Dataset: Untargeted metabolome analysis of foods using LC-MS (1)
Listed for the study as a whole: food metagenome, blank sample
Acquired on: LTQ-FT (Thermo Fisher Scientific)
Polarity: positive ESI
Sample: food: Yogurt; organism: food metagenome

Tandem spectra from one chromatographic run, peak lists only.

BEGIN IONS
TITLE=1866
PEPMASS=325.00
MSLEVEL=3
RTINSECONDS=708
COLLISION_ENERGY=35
162.6600 999
END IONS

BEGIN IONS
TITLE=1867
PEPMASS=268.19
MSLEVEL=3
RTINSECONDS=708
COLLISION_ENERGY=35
121.1149 23
166.1235 17
212.0773 999
250.5097 12
252.1140 98
END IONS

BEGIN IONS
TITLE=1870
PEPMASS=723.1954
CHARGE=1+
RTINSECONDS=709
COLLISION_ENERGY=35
381.2122 999
END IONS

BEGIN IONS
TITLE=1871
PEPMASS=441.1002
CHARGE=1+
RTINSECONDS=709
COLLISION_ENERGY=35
162.8443 35
307.1214 44
325.0604 161
342.9584 999
422.9904 108
END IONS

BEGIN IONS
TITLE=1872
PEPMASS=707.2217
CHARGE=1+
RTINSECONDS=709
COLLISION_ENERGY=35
365.2729 999
647.0982 30
END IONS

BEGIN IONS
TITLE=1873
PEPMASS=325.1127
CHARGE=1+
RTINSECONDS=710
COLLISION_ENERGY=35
126.9729 39
162.9243 408
212.0156 51
213.0729 30
223.2400 29
268.1811 999
269.1613 772
288.8207 37
306.9361 65
END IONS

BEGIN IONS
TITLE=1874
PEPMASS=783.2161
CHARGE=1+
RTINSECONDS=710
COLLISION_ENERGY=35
473.0863 668
585.1141 999
END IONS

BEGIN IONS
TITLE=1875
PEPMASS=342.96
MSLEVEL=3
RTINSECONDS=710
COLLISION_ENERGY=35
205.1478 58
324.6875 999
END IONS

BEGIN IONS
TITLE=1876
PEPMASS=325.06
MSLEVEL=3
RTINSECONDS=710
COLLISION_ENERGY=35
126.9239 999
137.3583 587
END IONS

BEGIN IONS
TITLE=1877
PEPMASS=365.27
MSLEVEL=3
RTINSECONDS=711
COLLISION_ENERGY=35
185.2377 11
203.0021 204
245.2405 48
305.1463 999
317.0424 12
347.2644 751
END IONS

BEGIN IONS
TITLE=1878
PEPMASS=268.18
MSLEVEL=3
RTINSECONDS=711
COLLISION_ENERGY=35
81.8206 13
166.1515 12
184.2941 16
212.1168 999
252.0975 101
END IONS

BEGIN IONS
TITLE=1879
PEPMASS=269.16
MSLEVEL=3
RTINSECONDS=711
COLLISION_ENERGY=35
212.2015 984
213.1381 999
253.2228 340
END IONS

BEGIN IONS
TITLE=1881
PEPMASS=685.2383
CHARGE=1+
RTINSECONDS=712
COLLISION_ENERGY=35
271.0780 26
324.1809 62
324.9424 349
342.1882 72
342.9973 858
486.9453 191
504.9518 340
648.8449 379
666.3901 375
667.0213 999
END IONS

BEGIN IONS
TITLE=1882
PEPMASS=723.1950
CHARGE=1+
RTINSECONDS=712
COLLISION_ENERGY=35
381.1226 999
486.5358 26
711.5550 31
END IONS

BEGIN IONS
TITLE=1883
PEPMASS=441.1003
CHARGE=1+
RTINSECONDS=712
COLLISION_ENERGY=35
260.8045 20
289.1131 13
324.8407 296
341.3531 13
342.9396 999
383.2851 18
422.9876 109
END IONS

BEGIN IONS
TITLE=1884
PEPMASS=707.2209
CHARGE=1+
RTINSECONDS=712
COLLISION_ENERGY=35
365.2538 999
535.4500 41
END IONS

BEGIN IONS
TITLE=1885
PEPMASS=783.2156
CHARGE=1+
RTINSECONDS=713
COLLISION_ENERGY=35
361.7781 999
490.4659 228
509.4598 578
571.0121 157
766.7159 193
END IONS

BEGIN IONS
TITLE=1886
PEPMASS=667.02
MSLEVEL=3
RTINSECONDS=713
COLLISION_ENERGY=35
289.9592 205
324.8567 370
591.4406 999
629.5255 151
639.6786 344
END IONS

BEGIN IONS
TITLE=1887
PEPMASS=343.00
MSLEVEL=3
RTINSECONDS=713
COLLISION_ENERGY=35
271.0917 999
289.1990 236
END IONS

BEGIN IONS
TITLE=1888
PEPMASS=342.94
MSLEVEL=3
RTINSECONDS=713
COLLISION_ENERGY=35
324.9908 999
END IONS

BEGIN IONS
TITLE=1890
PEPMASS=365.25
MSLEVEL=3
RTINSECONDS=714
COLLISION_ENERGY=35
185.0881 55
203.0660 43
245.1750 52
269.3539 10
287.2310 23
305.2241 999
335.2351 22
347.2085 938
END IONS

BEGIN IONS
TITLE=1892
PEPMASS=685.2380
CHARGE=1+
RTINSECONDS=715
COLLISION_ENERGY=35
324.7927 297
325.3951 65
342.9920 677
486.4330 44
487.0977 51
504.8715 138
648.9608 273
666.8466 999
END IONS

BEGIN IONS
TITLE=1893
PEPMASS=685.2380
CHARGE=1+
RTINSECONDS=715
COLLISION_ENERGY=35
324.9617 245
342.9885 843
450.9469 25
486.4667 60
487.0764 117
504.9431 261
630.8740 29
648.3330 72
648.9749 318
666.8506 999
END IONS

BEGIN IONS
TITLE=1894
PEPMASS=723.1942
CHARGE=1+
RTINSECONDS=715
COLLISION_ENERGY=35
381.1065 999
381.7123 14
442.2041 62
583.7714 22
603.3141 55
662.9218 84
705.4009 43
END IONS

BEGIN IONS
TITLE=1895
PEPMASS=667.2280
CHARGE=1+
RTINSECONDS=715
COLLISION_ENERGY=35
288.8688 76
325.0551 596
343.1702 175
451.0424 47
486.8387 766
504.8261 326
525.6702 86
527.0099 34
543.9981 105
648.8590 999
END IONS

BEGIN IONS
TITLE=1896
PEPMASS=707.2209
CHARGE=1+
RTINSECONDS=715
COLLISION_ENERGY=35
365.1714 999
535.7062 11
536.3668 18
646.4006 15
END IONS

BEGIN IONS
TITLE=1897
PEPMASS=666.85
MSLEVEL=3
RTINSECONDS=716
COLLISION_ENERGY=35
436.9263 999
END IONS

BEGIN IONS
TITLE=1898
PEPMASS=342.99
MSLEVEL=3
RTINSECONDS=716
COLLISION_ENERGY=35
325.0500 999
END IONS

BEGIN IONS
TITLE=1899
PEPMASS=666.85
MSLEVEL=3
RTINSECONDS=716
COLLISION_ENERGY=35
609.3893 999
END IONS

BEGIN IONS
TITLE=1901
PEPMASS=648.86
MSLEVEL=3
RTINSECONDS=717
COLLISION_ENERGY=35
509.3912 507
607.3898 999
END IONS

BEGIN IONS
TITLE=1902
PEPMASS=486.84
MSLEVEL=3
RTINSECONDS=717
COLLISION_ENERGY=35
297.9246 999
END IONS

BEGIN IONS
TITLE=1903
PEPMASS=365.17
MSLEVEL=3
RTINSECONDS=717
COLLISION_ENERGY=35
185.0656 25
203.0066 110
245.0317 22
305.0982 999
317.2473 41
328.7277 13
347.1452 817
END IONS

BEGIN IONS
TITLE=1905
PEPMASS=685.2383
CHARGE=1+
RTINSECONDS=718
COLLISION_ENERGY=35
324.7806 407
342.9512 731
486.8927 229
504.7590 364
522.4677 28
595.2744 20
630.6400 19
648.8851 319
666.4835 286
667.0941 999
END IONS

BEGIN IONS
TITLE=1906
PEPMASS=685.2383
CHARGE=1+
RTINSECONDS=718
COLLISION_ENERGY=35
205.0925 140
245.1126 97
324.8853 291
331.8427 213
342.6946 999
344.1179 573
368.3731 333
455.0361 198
657.5359 187
667.8951 308
END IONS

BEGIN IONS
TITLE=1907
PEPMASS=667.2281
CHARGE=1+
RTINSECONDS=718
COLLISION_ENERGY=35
324.9779 536
342.7948 207
365.1946 88
450.7169 65
486.8420 923
504.9050 317
526.0566 75
545.2186 98
648.3751 276
649.0511 999
END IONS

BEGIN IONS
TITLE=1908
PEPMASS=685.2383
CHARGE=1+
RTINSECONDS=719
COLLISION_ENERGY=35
326.1813 106
342.8926 356
378.9541 92
489.1584 63
614.8568 74
651.2297 180
668.1938 235
669.1386 999
END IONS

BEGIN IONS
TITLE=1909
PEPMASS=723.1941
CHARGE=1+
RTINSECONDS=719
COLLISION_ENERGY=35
300.2226 23
381.0975 999
382.2719 170
422.0343 22
465.4524 50
543.4669 25
663.4033 29
706.3959 66
END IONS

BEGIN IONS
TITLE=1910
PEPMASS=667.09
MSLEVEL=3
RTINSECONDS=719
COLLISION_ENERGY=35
342.8292 631
577.4703 999
END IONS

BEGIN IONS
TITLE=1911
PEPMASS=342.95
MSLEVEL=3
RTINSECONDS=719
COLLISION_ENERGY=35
163.0023 520
209.4738 334
325.0763 999
END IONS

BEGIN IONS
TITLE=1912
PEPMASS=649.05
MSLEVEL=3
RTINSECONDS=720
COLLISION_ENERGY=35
571.1857 999
END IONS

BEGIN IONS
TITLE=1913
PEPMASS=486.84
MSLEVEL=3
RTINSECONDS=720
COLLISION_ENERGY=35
306.9015 999
END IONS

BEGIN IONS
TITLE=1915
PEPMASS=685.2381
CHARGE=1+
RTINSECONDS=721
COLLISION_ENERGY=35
344.1759 342
375.0267 62
504.9565 141
649.7477 62
667.6612 999
668.7457 224
END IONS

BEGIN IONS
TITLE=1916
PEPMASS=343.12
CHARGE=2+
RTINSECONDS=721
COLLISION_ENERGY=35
144.8263 11
162.8335 113
180.6589 62
288.8185 36
306.6664 24
324.8763 999
END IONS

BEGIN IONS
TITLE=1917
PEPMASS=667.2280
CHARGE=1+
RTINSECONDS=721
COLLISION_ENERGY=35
306.9092 151
324.8936 981
342.8334 999
366.2050 107
468.6674 124
486.7886 829
505.0143 794
527.3340 230
630.8793 268
649.0217 681
END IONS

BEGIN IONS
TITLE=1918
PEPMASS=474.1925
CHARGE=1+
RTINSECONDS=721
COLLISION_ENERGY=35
264.5845 999
END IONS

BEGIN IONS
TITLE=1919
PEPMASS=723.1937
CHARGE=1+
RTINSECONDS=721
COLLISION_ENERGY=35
381.1897 999
382.1281 33
422.2066 21
622.4288 61
END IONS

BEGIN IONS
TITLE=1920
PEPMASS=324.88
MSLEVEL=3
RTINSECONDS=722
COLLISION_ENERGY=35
162.8184 999
307.1573 375
END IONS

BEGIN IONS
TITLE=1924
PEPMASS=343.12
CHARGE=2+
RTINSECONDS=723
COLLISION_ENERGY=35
144.9597 20
162.8101 82
180.1286 17
180.7735 34
288.6437 17
289.2828 12
290.1006 13
306.8016 36
323.6915 13
324.9614 999
END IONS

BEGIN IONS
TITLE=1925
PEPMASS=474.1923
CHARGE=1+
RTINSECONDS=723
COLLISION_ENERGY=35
363.6987 999
464.8290 470
END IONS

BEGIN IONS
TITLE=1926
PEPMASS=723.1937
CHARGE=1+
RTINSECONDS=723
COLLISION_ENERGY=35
185.9353 55
381.0739 999
382.0427 298
524.3289 114
END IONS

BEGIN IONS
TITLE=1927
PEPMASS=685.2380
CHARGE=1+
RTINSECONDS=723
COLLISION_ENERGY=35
326.7136 224
343.1288 999
345.3989 79
555.7105 341
651.0179 78
667.8320 90
668.4598 422
END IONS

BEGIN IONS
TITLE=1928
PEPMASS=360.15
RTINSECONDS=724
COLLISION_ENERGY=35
144.8629 12
163.0208 21
169.1821 11
271.0958 13
288.9974 63
306.7985 72
325.0887 256
342.9483 999
END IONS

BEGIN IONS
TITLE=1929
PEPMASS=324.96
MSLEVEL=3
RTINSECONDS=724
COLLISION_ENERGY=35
144.8607 373
162.8429 999
247.2667 601
288.7149 663
END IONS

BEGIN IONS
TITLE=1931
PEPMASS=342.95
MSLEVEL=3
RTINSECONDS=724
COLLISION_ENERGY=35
127.9356 999
289.0933 363
325.0080 696
END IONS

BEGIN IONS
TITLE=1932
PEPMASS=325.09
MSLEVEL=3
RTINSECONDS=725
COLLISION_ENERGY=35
97.1363 517
162.7356 999
END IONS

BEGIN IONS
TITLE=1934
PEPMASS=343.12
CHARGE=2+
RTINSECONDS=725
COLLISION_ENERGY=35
162.8905 107
180.1399 35
180.9573 35
270.8568 15
288.7807 23
306.5182 35
324.2971 119
325.0074 999
END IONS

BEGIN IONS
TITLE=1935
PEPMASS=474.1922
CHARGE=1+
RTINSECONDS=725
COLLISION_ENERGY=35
291.8011 109
357.2393 258
362.9500 999
363.6560 354
365.8678 236
378.4532 677
384.0288 199
435.9252 64
454.8939 307
464.8207 135
END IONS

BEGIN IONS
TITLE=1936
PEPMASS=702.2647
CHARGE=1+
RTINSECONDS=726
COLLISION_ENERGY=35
360.3187 487
521.8046 247
530.2916 991
531.1313 619
562.0959 245
572.4977 82
580.0275 999
684.6697 839
END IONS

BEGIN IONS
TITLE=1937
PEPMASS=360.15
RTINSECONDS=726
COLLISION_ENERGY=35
145.0215 16
163.0128 25
305.7279 15
306.8121 42
324.2781 64
324.9923 186
342.9842 999
END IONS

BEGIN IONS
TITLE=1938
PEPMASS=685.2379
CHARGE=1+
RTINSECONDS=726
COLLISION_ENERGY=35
325.1951 190
344.0448 361
345.2931 112
433.1605 882
488.1679 439
506.2283 141
515.3821 477
588.9492 425
667.9785 736
668.9052 999
END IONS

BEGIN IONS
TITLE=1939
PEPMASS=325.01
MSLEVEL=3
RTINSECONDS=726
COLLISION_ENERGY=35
145.0180 999
288.9698 885
END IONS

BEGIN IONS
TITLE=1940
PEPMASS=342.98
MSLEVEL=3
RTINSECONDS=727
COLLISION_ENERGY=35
145.1335 999
325.3407 550
END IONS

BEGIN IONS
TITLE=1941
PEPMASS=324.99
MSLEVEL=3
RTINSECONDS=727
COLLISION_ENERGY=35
307.0909 999
END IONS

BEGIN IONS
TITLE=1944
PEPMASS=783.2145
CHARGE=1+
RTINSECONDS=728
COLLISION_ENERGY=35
439.0955 999
441.2097 657
END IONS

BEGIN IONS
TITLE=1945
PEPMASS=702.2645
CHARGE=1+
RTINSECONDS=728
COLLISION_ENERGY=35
521.6584 211
530.6706 403
544.1717 73
580.1659 999
682.5894 80
685.0798 139
END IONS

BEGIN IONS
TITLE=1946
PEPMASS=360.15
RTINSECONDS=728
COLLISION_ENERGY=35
162.9129 31
180.8672 29
271.0105 15
313.2687 16
324.3079 44
325.0609 170
342.9700 999
END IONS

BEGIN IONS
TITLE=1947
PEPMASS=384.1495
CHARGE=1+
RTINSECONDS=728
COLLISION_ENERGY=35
125.9420 12
138.0675 30
167.9469 40
186.0897 34
204.0161 561
221.9823 775
293.6970 14
366.1411 999
END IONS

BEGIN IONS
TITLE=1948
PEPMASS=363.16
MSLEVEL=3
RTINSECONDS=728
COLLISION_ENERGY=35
181.9932 106
297.3468 534
327.3715 199
345.1732 999
END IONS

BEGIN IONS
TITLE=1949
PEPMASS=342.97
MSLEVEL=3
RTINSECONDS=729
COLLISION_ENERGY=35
162.5825 389
209.9390 847
270.8643 245
324.8879 999
END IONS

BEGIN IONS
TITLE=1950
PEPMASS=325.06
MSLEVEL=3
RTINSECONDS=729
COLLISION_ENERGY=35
306.7543 999
END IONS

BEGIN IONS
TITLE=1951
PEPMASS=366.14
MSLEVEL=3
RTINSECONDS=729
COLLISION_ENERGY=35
126.0909 111
137.9993 474
144.0102 11
163.1564 31
167.9849 726
168.9693 17
185.9743 247
204.0652 999
231.3142 22
END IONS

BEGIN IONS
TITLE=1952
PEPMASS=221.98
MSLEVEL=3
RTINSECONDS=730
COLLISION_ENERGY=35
204.0727 999
END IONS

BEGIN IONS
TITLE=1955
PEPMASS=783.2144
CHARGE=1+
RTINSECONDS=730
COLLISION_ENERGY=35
332.0744 242
365.3307 228
441.2101 999
619.1207 155
732.3400 66
747.3482 51
END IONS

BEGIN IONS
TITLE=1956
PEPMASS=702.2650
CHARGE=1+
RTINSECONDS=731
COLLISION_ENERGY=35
468.3234 352
481.3807 287
519.9219 73
580.0131 999
614.1439 512
684.8399 81
END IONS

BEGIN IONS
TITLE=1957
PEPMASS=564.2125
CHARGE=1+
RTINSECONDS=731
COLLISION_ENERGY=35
203.9531 99
221.9978 999
303.8782 214
343.2388 72
361.1761 51
466.2369 139
528.2728 382
END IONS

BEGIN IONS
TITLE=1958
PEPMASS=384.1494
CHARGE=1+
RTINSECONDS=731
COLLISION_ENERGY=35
138.0144 35
168.0088 57
185.9256 60
204.0520 563
222.0003 907
293.8908 21
366.0995 999
END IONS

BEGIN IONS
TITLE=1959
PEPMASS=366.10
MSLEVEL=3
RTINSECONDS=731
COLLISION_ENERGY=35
126.0805 18
138.0909 415
167.9584 489
185.9897 138
204.0886 999
END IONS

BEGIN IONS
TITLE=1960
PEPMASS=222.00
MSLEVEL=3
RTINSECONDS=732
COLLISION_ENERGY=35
186.2591 19
204.0318 999
END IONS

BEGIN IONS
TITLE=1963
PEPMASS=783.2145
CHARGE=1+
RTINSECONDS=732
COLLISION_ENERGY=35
440.1797 136
441.2068 685
534.1285 83
747.3000 999
765.4535 72
END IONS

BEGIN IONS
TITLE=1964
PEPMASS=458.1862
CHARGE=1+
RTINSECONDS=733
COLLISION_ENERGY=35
270.8989 110
311.1543 653
324.8376 557
343.1381 999
420.0465 130
END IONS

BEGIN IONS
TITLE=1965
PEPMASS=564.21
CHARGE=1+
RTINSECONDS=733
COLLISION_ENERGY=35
186.0681 175
221.9554 999
343.0012 98
365.2620 68
381.3377 68
429.2681 221
466.2529 88
518.2125 109
528.1674 525
545.1125 103
END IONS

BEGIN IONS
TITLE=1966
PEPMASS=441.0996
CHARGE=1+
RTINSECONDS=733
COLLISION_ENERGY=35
278.8665 78
306.8566 78
324.9407 305
334.8620 56
342.8679 999
365.2061 105
381.0869 37
422.3236 389
423.3566 293
429.6534 354
END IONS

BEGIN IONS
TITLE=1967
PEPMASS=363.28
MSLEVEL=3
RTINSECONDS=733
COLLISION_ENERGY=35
344.9857 999
END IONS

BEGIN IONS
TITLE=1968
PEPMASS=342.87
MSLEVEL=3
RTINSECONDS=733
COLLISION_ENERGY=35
288.7262 378
319.3820 145
325.0836 999
END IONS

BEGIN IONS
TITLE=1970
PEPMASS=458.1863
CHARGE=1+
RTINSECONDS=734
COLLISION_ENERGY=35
271.1137 213
274.3382 80
288.9461 92
296.0475 219
311.2303 201
324.1942 134
325.2514 668
343.0124 999
428.4373 126
440.0048 219
END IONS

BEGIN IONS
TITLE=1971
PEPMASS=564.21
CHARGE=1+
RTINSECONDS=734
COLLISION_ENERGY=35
204.1550 367
222.0238 999
244.0416 147
295.0054 78
343.0895 296
445.0657 131
528.4238 531
546.0319 228
554.8750 122
END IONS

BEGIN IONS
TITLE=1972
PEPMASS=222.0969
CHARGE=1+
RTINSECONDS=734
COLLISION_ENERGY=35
185.9881 18
204.0958 999
END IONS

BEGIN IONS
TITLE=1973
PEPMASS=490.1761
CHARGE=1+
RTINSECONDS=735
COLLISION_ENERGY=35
147.9554 289
162.9289 218
180.8489 59
186.9150 18
306.7994 57
324.8358 999
343.0011 379
END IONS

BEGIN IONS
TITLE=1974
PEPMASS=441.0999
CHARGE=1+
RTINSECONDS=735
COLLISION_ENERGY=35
307.2093 81
324.9023 201
342.9054 999
345.0810 23
365.3457 150
381.3750 28
383.3068 66
403.4266 34
422.3480 266
423.1549 185
END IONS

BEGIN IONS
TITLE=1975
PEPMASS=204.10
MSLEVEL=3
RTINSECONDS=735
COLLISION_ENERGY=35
125.9726 290
138.0330 58
144.0118 29
167.9263 393
186.0525 999
END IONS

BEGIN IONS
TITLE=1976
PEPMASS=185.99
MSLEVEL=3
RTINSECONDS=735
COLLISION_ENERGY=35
96.7967 56
138.2572 304
141.6633 262
144.2029 284
168.0377 999
END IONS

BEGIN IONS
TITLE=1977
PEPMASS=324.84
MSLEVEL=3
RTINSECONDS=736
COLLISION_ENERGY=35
259.5732 294
280.6499 999
END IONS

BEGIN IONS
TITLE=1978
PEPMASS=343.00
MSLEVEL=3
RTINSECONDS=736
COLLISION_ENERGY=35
144.3968 81
324.8558 999
END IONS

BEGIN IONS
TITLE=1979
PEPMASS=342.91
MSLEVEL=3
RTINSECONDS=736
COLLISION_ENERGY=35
185.7496 361
324.6554 241
325.6516 999
END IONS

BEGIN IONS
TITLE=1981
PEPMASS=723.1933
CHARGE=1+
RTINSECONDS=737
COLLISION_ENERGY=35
189.3389 173
381.0970 999
502.0685 32
END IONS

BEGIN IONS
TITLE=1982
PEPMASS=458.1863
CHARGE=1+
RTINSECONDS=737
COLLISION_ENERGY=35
144.9116 67
306.7976 126
310.2916 34
324.8656 510
339.1855 74
342.8410 999
407.3627 53
420.9759 51
440.7368 31
END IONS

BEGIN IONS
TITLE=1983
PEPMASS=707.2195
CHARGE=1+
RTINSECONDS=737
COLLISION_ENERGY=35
365.1740 999
396.8802 24
498.0151 15
END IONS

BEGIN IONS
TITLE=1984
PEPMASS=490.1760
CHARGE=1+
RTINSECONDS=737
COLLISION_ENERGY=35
144.8382 36
147.9568 404
162.9188 321
288.8450 58
306.0898 44
306.9781 116
325.0220 999
342.9030 915
471.3400 10
472.1975 54
END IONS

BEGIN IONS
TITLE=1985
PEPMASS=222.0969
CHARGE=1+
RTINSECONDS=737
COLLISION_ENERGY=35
186.0568 23
204.0107 999
END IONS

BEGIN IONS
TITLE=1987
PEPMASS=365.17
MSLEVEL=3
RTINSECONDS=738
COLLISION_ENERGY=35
203.0937 119
245.1303 147
275.2703 47
305.1251 999
317.1510 48
347.2330 884
END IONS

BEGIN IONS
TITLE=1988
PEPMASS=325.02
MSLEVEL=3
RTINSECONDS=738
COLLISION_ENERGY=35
144.9078 298
162.8115 999
184.2158 143
271.2407 136
288.6989 324
END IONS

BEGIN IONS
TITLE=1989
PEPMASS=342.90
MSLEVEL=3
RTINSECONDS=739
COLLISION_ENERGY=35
162.7494 311
179.4834 175
259.1164 239
307.1348 410
325.0657 999
END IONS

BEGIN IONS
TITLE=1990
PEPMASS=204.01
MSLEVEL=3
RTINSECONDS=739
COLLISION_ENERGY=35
125.9711 366
137.9931 44
143.9689 34
167.8496 403
186.0256 999
END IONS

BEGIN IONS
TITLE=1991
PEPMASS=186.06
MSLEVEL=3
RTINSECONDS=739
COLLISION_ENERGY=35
126.0918 44
137.9414 193
144.0575 267
167.9470 999
END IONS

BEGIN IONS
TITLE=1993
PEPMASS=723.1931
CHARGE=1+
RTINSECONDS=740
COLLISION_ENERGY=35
381.0762 999
440.9755 16
474.9504 12
502.2814 34
506.7918 23
507.8077 51
521.6653 80
522.7340 30
603.1083 73
624.3787 32
END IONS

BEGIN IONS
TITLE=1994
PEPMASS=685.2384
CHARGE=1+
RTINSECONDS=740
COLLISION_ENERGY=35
325.0894 229
328.7376 58
342.9576 481
463.5350 126
464.2856 65
486.1250 107
487.2404 40
504.7952 86
649.2047 22
666.9182 999
END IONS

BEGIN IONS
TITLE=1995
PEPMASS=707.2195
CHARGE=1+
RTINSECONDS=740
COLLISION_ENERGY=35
305.0922 11
365.1519 999
397.1723 11
689.1399 12
END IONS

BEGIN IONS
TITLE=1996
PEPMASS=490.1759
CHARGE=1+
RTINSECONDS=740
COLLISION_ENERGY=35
144.9089 32
147.9235 438
162.8884 279
270.8129 27
288.7464 55
306.7255 69
324.9001 999
342.9616 833
472.1270 33
END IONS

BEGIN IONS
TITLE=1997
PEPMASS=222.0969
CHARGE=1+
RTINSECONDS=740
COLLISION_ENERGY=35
186.1018 16
204.0205 999
END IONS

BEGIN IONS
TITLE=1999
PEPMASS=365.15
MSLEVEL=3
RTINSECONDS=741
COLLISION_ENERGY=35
184.9339 131
203.1697 311
223.1410 44
245.2133 135
305.2117 789
329.2928 29
335.4770 92
347.2263 999
END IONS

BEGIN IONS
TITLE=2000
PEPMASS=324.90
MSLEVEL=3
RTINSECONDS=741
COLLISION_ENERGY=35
144.0763 999
163.1168 548
304.1093 363
END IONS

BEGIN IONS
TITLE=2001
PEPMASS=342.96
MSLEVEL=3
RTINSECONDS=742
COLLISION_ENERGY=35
133.8207 50
162.6045 207
220.9355 138
264.7698 190
295.5557 91
325.0973 999
END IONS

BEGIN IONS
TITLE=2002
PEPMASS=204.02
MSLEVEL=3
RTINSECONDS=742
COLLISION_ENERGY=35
126.0040 313
138.0225 36
143.9410 22
167.8445 353
186.0445 999
END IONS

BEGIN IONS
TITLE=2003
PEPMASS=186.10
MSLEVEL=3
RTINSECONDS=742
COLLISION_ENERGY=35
108.8545 27
127.0149 82
138.0204 697
143.9819 469
167.9079 999
END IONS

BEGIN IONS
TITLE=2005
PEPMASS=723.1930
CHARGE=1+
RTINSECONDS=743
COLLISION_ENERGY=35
365.3361 25
381.2311 999
422.2089 81
492.7514 16
591.3865 43
625.3669 84
END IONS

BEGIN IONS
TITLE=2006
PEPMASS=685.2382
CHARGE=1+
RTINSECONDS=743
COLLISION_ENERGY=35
324.9352 279
343.0007 798
463.1989 666
464.2810 586
486.7808 460
505.0852 100
613.2880 104
649.0663 745
666.4722 389
667.2242 999
END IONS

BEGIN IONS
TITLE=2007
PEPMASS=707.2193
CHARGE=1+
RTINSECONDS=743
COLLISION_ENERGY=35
365.1793 999
397.0875 13
498.2461 11
687.9872 10
END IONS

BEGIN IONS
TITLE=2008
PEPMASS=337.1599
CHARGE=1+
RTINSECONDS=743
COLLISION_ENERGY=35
115.9101 399
203.9352 98
222.0145 999
END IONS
